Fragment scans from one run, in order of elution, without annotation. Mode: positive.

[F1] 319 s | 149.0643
# Abundant (over 33%)
105.034
# Less abundant (8 to 33%)
132.010

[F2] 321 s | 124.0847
# Abundant (over 33%)
124.087
# Low abundance (up to 8%)
99.948

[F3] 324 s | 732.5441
# Abundant (over 33%)
117.090 / 175.132 / 184.074 / 715.517 / 732.552
# Less abundant (8 to 33%)
124.998 / 131.072 / 196.968 / 233.173 / 309.086 / 325.220 / 348.922 / 349.273 / 360.112 / 385.012 / 510.077 / 552.051 / 672.156

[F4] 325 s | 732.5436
# Abundant (over 33%)
732.547
# Less abundant (8 to 33%)
115.044 / 115.076 / 175.108 / 184.075 / 233.180 / 254.994 / 258.895 / 314.088 / 365.148 / 370.238 / 404.298 / 419.230 / 479.900 / 510.967 / 563.991 / 584.801 / 647.048

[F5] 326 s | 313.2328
# Abundant (over 33%)
149.059
# Less abundant (8 to 33%)
105.034 / 313.235
# Low abundance (up to 8%)
81.034 / 95.050 / 109.062 / 113.059 / 119.087 / 123.080 / 127.030 / 177.015 / 178.016 / 190.035 / 207.105 / 234.093 / 243.068 / 254.153 / 297.989

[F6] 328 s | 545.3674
# Abundant (over 33%)
545.368
# Less abundant (8 to 33%)
174.059 / 177.114 / 214.257 / 280.130 / 283.188 / 285.251 / 295.206 / 337.105 / 342.145 / 363.179 / 370.002 / 491.737 / 503.319 / 506.541 / 539.742 / 543.367
# Low abundance (up to 8%)
212.884

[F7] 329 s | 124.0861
# Abundant (over 33%)
124.087
# Low abundance (up to 8%)
83.061

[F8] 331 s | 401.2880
# Abundant (over 33%)
401.288
# Less abundant (8 to 33%)
399.309
# Low abundance (up to 8%)
133.059 / 149.067 / 215.101 / 215.246 / 241.925 / 271.989 / 276.283 / 282.986 / 298.930 / 318.069 / 327.185 / 336.014 / 373.053 / 383.197 / 390.049 / 399.235

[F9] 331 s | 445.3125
# Abundant (over 33%)
445.317
# Less abundant (8 to 33%)
86.101 / 177.095 / 197.022 / 279.230 / 285.241 / 433.270 / 443.239
# Low abundance (up to 8%)
81.034 / 192.032 / 231.917 / 278.842 / 311.938 / 319.991 / 380.321 / 385.175 / 421.662 / 443.319

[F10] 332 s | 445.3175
# Abundant (over 33%)
445.314
# Less abundant (8 to 33%)
296.247 / 387.152 / 409.212
# Low abundance (up to 8%)
141.059 / 151.108 / 163.998 / 179.072 / 237.119 / 266.154 / 270.100 / 282.039 / 309.043 / 311.016 / 327.177 / 374.941 / 386.181

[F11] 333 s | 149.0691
# Abundant (over 33%)
105.034
# Less abundant (8 to 33%)
95.051 / 106.034

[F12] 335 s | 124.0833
# Abundant (over 33%)
83.061 / 107.063

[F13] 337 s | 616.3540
# Abundant (over 33%)
204.977 / 212.920 / 228.905 / 267.943 / 269.938 / 274.935 / 286.070 / 287.947 / 288.935 / 313.274 / 329.953 / 331.957 / 351.967 / 413.977 / 455.990 / 532.304 / 540.011 / 616.349

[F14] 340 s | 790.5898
# Abundant (over 33%)
168.014 / 446.115 / 696.238 / 787.791 / 790.598
# Less abundant (8 to 33%)
117.093 / 184.073 / 197.010 / 227.815 / 325.153 / 327.187 / 434.865 / 474.775 / 479.244 / 645.300 / 660.230 / 745.043 / 787.897

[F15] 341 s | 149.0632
# Abundant (over 33%)
105.033 / 120.966 / 136.052
# Less abundant (8 to 33%)
93.036 / 132.108

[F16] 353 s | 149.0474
# Abundant (over 33%)
105.034
# Less abundant (8 to 33%)
96.054 / 106.036 / 130.078 / 139.019 / 144.104

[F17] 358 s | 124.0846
# Abundant (over 33%)
124.086
# Low abundance (up to 8%)
83.059

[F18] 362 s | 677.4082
# Abundant (over 33%)
337.105 / 365.139 / 366.140 / 677.410
# Less abundant (8 to 33%)
87.042 / 163.074 / 228.944 / 243.024 / 275.947 / 338.113 / 339.692 / 381.099 / 538.507 / 609.734 / 631.411 / 652.927 / 653.528 / 659.672

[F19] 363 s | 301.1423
# Abundant (over 33%)
301.142
# Low abundance (up to 8%)
104.071 / 119.087 / 129.103 / 151.071 / 171.075 / 198.104 / 215.950 / 225.071 / 243.285 / 245.082 / 257.000 / 259.159 / 265.992 / 272.026 / 279.106 / 282.280 / 297.073

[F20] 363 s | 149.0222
# Abundant (over 33%)
105.034 / 121.030 / 149.024
# Less abundant (8 to 33%)
106.039 / 107.054

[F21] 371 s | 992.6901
# Abundant (over 33%)
184.074 / 496.341
# Less abundant (8 to 33%)
143.009 / 431.251 / 455.172 / 459.246 / 464.173 / 478.325 / 497.303 / 497.344 / 518.323 / 992.683
# Low abundance (up to 8%)
125.000 / 142.006 / 519.323 / 836.110 / 930.035 / 991.112

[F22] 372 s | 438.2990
# Abundant (over 33%)
266.287 / 438.303
# Less abundant (8 to 33%)
154.972 / 155.010 / 158.091 / 175.118 / 229.044 / 264.275 / 284.295 / 291.196 / 301.257 / 337.100 / 338.152 / 364.252 / 364.281 / 380.313 / 395.256 / 420.298

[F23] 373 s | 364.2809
# Abundant (over 33%)
99.043 / 121.103 / 175.136 / 230.074 / 243.097 / 276.914 / 280.944 / 296.748 / 303.338 / 327.652

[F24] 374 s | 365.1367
# Abundant (over 33%)
365.137
# Low abundance (up to 8%)
77.007 / 80.949 / 127.146 / 132.980 / 152.981 / 158.014 / 162.113 / 174.143 / 192.006 / 271.082 / 281.035 / 291.195 / 302.105 / 310.118 / 338.156 / 346.262 / 363.201

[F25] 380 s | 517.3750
# Abundant (over 33%)
184.074 / 517.368
# Less abundant (8 to 33%)
104.107 / 146.984 / 342.313 / 459.246 / 460.256 / 507.288 / 515.320 / 515.550
# Low abundance (up to 8%)
274.026 / 387.244 / 433.126 / 484.790 / 488.042 / 504.365 / 508.855 / 515.251

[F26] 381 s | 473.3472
# Abundant (over 33%)
473.345
# Less abundant (8 to 33%)
280.153 / 345.238 / 425.107 / 433.230
# Low abundance (up to 8%)
117.090 / 187.092 / 223.072 / 225.024 / 307.072 / 346.243 / 348.985 / 403.277 / 409.236 / 419.239 / 431.217 / 455.099

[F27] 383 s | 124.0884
# Abundant (over 33%)
124.087
# Low abundance (up to 8%)
84.045 / 107.061

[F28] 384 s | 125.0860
# Abundant (over 33%)
84.044 / 84.960 / 125.085
# Less abundant (8 to 33%)
83.062

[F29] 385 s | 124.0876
# Abundant (over 33%)
124.087
# Low abundance (up to 8%)
83.060

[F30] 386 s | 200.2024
# Abundant (over 33%)
200.203
# Less abundant (8 to 33%)
80.947 / 119.080
# Low abundance (up to 8%)
82.945 / 83.083 / 97.100 / 114.968 / 143.002 / 148.026 / 150.971 / 155.971 / 160.088 / 176.940 / 176.970 / 177.968 / 182.185 / 190.794 / 196.121

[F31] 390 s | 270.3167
# Abundant (over 33%)
270.319
# Less abundant (8 to 33%)
230.137
# Low abundance (up to 8%)
83.086 / 108.042 / 111.080 / 123.119 / 139.113 / 145.074 / 169.195 / 195.099 / 202.868 / 202.993 / 228.151 / 229.135 / 254.139

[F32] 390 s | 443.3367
# Abundant (over 33%)
443.335
# Less abundant (8 to 33%)
191.024
# Low abundance (up to 8%)
89.063 / 131.086 / 137.078 / 161.002 / 165.087 / 191.180 / 201.062 / 233.200 / 285.912 / 302.080 / 326.074 / 339.121 / 396.119 / 414.017 / 423.363 / 426.929

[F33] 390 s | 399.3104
# Abundant (over 33%)
399.311
# Less abundant (8 to 33%)
85.032
# Low abundance (up to 8%)
110.073 / 133.061 / 181.084 / 186.024 / 196.986 / 204.934 / 209.109 / 222.029 / 237.109 / 265.919 / 311.297 / 317.199 / 319.947 / 341.257 / 366.002 / 384.040

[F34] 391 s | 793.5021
# Abundant (over 33%)
793.491
# Less abundant (8 to 33%)
104.102 / 184.077 / 212.148 / 308.798 / 422.938 / 445.975 / 459.284 / 467.382 / 508.849 / 538.521 / 688.058 / 691.308 / 691.497 / 730.878 / 747.505 / 789.541 / 790.537

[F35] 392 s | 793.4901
# Abundant (over 33%)
793.500
# Less abundant (8 to 33%)
184.056 / 245.026 / 264.073 / 286.199 / 416.913 / 421.967 / 449.904 / 476.270 / 523.887 / 532.291 / 536.518 / 556.525 / 603.343 / 689.451 / 747.498 / 790.467 / 790.558

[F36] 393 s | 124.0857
# Abundant (over 33%)
124.086
# Low abundance (up to 8%)
83.060

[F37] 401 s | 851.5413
# Abundant (over 33%)
851.543
# Less abundant (8 to 33%)
223.114 / 269.086 / 321.128 / 495.533 / 502.025 / 502.968 / 526.003 / 618.256 / 661.400 / 805.532 / 847.593 / 847.627
# Low abundance (up to 8%)
258.110 / 395.168 / 445.225 / 589.181 / 806.546

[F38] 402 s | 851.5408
# Abundant (over 33%)
851.543
# Less abundant (8 to 33%)
87.027 / 186.071 / 245.190 / 366.983 / 424.203 / 444.505 / 481.240 / 500.286 / 657.470 / 664.759 / 805.523 / 806.526 / 807.546 / 847.577
# Low abundance (up to 8%)
505.784 / 647.318 / 683.728

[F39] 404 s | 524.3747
# Abundant (over 33%)
184.075 / 524.381
# Less abundant (8 to 33%)
104.108 / 185.083 / 338.108 / 522.351
# Low abundance (up to 8%)
121.061 / 182.045 / 253.919 / 254.055 / 268.144 / 381.152 / 447.115 / 458.067 / 460.127 / 506.359 / 507.237 / 522.473

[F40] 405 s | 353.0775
# Abundant (over 33%)
95.086 / 111.062 / 123.081 / 133.086 / 149.132 / 153.052 / 172.087 / 185.097 / 263.234 / 279.173 / 292.175 / 293.174 / 293.260 / 330.963 / 331.303 / 335.273 / 339.350 / 351.308

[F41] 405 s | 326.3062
# Abundant (over 33%)
326.309
# Less abundant (8 to 33%)
81.070 / 95.019 / 117.038 / 125.131 / 139.115 / 167.146 / 254.110 / 273.267 / 301.677 / 309.278 / 324.135
# Low abundance (up to 8%)
109.101 / 139.074 / 167.121 / 255.162 / 267.116 / 281.282

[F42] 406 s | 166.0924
# Abundant (over 33%)
124.087
# Low abundance (up to 8%)
84.960 / 102.972 / 122.056 / 125.069 / 125.090 / 126.079 / 148.089

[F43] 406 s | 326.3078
# Abundant (over 33%)
326.309
# Less abundant (8 to 33%)
309.278
# Low abundance (up to 8%)
77.006 / 83.084 / 95.021 / 95.078 / 97.104 / 109.101 / 115.069 / 126.136 / 137.129 / 145.047 / 163.150 / 203.141 / 264.047 / 283.146 / 295.960 / 324.207

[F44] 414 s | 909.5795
# Abundant (over 33%)
909.583
# Less abundant (8 to 33%)
863.588 / 906.628 / 907.623
# Low abundance (up to 8%)
115.069 / 156.925 / 168.039 / 184.071 / 200.962 / 255.134 / 407.176 / 472.236 / 487.934 / 576.898 / 664.243 / 688.842 / 806.534 / 906.539

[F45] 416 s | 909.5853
# Abundant (over 33%)
909.582
# Less abundant (8 to 33%)
87.043 / 173.025 / 226.949 / 256.175 / 289.127 / 863.589 / 864.585 / 905.633
# Low abundance (up to 8%)
135.012 / 190.012 / 244.033 / 292.072 / 414.200 / 578.897 / 605.938 / 813.834 / 864.438

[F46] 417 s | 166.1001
# Abundant (over 33%)
124.087 / 166.099
# Less abundant (8 to 33%)
125.074
# Low abundance (up to 8%)
79.066 / 124.055 / 149.090

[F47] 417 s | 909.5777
# Abundant (over 33%)
909.587
# Less abundant (8 to 33%)
227.132 / 778.650 / 805.547
# Low abundance (up to 8%)
203.122 / 219.090 / 254.064 / 258.833 / 261.976 / 390.973 / 392.038 / 400.988 / 455.234 / 634.939 / 707.844 / 723.931 / 810.083 / 905.539

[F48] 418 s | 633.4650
# Abundant (over 33%)
633.463
# Less abundant (8 to 33%)
337.107 / 385.246
# Low abundance (up to 8%)
122.022 / 124.087 / 135.005 / 210.038 / 252.269 / 261.053 / 264.268 / 297.262 / 418.211 / 451.118 / 466.782 / 508.244 / 538.743 / 630.483 / 631.428

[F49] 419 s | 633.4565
# Abundant (over 33%)
633.462
# Less abundant (8 to 33%)
136.932 / 178.056 / 226.947 / 266.145 / 337.108 / 604.390 / 631.360 / 631.401
# Low abundance (up to 8%)
283.282 / 287.079 / 337.149 / 383.964 / 494.491 / 495.442 / 496.666 / 604.102 / 627.402

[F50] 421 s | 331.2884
# Abundant (over 33%)
149.060
# Less abundant (8 to 33%)
105.044 / 239.233 / 240.241 / 313.220 / 313.278 / 329.269
# Low abundance (up to 8%)
106.046 / 125.095 / 159.118 / 187.152 / 221.234 / 241.274 / 249.095 / 252.874 / 290.932 / 315.286 / 329.161

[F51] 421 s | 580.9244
# Abundant (over 33%)
81.036 / 111.117 / 117.089 / 121.066 / 124.049 / 162.988 / 175.132 / 175.155 / 186.125 / 215.145 / 256.167 / 306.930 / 339.295 / 341.310 / 371.227 / 536.700 / 579.300 / 579.338

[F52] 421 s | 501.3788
# Abundant (over 33%)
501.380
# Less abundant (8 to 33%)
109.106 / 461.272 / 462.550
# Low abundance (up to 8%)
167.975 / 192.954 / 247.083 / 251.130 / 263.269 / 295.151 / 301.112 / 313.286 / 333.165 / 341.170 / 341.301 / 356.255 / 499.299 / 499.391

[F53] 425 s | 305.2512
# Abundant (over 33%)
305.252
# Less abundant (8 to 33%)
93.069 / 94.074 / 105.073 / 119.085 / 135.121 / 147.121 / 151.149 / 157.100 / 161.134 / 163.153 / 206.902 / 207.132 / 221.150 / 223.173 / 235.171 / 270.232 / 287.250

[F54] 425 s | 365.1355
# Abundant (over 33%)
365.140
# Less abundant (8 to 33%)
151.099
# Low abundance (up to 8%)
80.951 / 112.124 / 123.039 / 131.002 / 177.112 / 185.048 / 241.122 / 251.201 / 275.879 / 319.167 / 337.200 / 345.232 / 347.104 / 347.200 / 361.754 / 363.159

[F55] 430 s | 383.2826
# Abundant (over 33%)
383.284
# Less abundant (8 to 33%)
109.105 / 187.085 / 249.114 / 325.215 / 359.733 / 365.222 / 381.133
# Low abundance (up to 8%)
167.109 / 185.081 / 339.230 / 347.267 / 381.220

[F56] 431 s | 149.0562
# Abundant (over 33%)
149.059
# Less abundant (8 to 33%)
105.031

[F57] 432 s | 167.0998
# Abundant (over 33%)
124.089
# Less abundant (8 to 33%)
83.044 / 167.098
# Low abundance (up to 8%)
84.044 / 102.970 / 108.055 / 125.085 / 126.077 / 130.998 / 151.013

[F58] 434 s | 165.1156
# Abundant (over 33%)
124.088 / 165.115
# Less abundant (8 to 33%)
148.091
# Low abundance (up to 8%)
83.062 / 84.960 / 107.061 / 124.051 / 125.090 / 147.073

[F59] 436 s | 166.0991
# Abundant (over 33%)
124.089 / 166.099
# Less abundant (8 to 33%)
81.042 / 125.071
# Low abundance (up to 8%)
84.046 / 84.960 / 96.940 / 135.980 / 150.053 / 151.017

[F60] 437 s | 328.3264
# Abundant (over 33%)
80.950 / 87.976 / 142.066 / 175.147 / 196.107 / 214.057 / 245.933 / 256.097 / 273.177 / 274.016 / 277.248 / 285.253 / 285.288 / 286.279 / 291.277 / 295.222 / 311.296 / 326.263

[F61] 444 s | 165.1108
# Abundant (over 33%)
124.088
# Less abundant (8 to 33%)
83.058 / 91.057 / 148.089 / 165.111
# Low abundance (up to 8%)
84.047 / 105.035 / 123.092 / 138.066 / 150.053 / 157.006

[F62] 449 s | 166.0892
# Abundant (over 33%)
124.086
# Less abundant (8 to 33%)
84.049 / 107.053 / 125.073 / 125.090 / 130.944 / 148.088
# Low abundance (up to 8%)
108.043 / 123.088 / 126.080 / 149.069

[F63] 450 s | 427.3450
# Abundant (over 33%)
427.344
# Less abundant (8 to 33%)
375.341
# Low abundance (up to 8%)
166.095 / 251.058 / 253.099 / 253.123 / 263.104 / 324.332 / 382.267 / 393.315 / 418.271 / 425.212

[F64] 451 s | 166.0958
# Abundant (over 33%)
124.087 / 166.099
# Less abundant (8 to 33%)
84.044 / 148.088
# Low abundance (up to 8%)
124.047 / 125.076 / 125.095 / 142.966 / 149.089

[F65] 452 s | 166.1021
# Abundant (over 33%)
124.088 / 166.099
# Low abundance (up to 8%)
81.041 / 81.051 / 83.062 / 93.890 / 107.062 / 122.083 / 125.079 / 126.097 / 148.071 / 150.065

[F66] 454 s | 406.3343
# Abundant (over 33%)
406.338
# Less abundant (8 to 33%)
166.087 / 337.117 / 360.323
# Low abundance (up to 8%)
165.164 / 250.181 / 260.030 / 276.734 / 308.219 / 319.204 / 327.817 / 333.205 / 336.275 / 351.271 / 359.283 / 360.686 / 361.324 / 404.327

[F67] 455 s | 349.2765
# Abundant (over 33%)
349.278
# Low abundance (up to 8%)
189.126 / 195.076 / 204.090 / 207.177 / 209.968 / 228.213 / 232.978 / 241.898 / 244.279 / 294.176 / 323.217 / 328.041 / 347.183

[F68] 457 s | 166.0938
# Abundant (over 33%)
124.087
# Low abundance (up to 8%)
84.025 / 121.070 / 125.073 / 126.059 / 147.093 / 148.052 / 148.089 / 149.090

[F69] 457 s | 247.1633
# Abundant (over 33%)
124.086
# Less abundant (8 to 33%)
125.081 / 125.097 / 190.033 / 205.969
# Low abundance (up to 8%)
107.963 / 137.964 / 148.088 / 159.057 / 162.036 / 190.099

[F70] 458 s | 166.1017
# Abundant (over 33%)
124.088 / 166.098
# Less abundant (8 to 33%)
125.070 / 148.075 / 149.070
# Low abundance (up to 8%)
81.044 / 83.061 / 106.062 / 123.079 / 123.089 / 125.092

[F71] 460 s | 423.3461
# Abundant (over 33%)
423.351
# Less abundant (8 to 33%)
80.948 / 87.976 / 97.101 / 155.013 / 156.086 / 208.124 / 223.105 / 258.969 / 267.178 / 340.065
# Low abundance (up to 8%)
83.084 / 128.952 / 271.060 / 346.054 / 365.146 / 381.324 / 405.371

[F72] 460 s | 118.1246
# Abundant (over 33%)
118.121
# Less abundant (8 to 33%)
76.931 / 112.955

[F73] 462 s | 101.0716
# Abundant (over 33%)
101.071
# Low abundance (up to 8%)
83.086

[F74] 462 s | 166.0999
# Abundant (over 33%)
124.088 / 166.099
# Less abundant (8 to 33%)
84.047 / 125.075
# Low abundance (up to 8%)
83.062 / 109.065 / 115.053 / 124.067 / 139.079 / 148.088 / 150.078

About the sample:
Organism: Homo sapiens
Instrument: impact
Time: day 18
Extract: ethanol-water (9:1)
Material: feces
Clinical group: healthy
Method: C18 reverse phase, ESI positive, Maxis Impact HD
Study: Malawi Legume Study
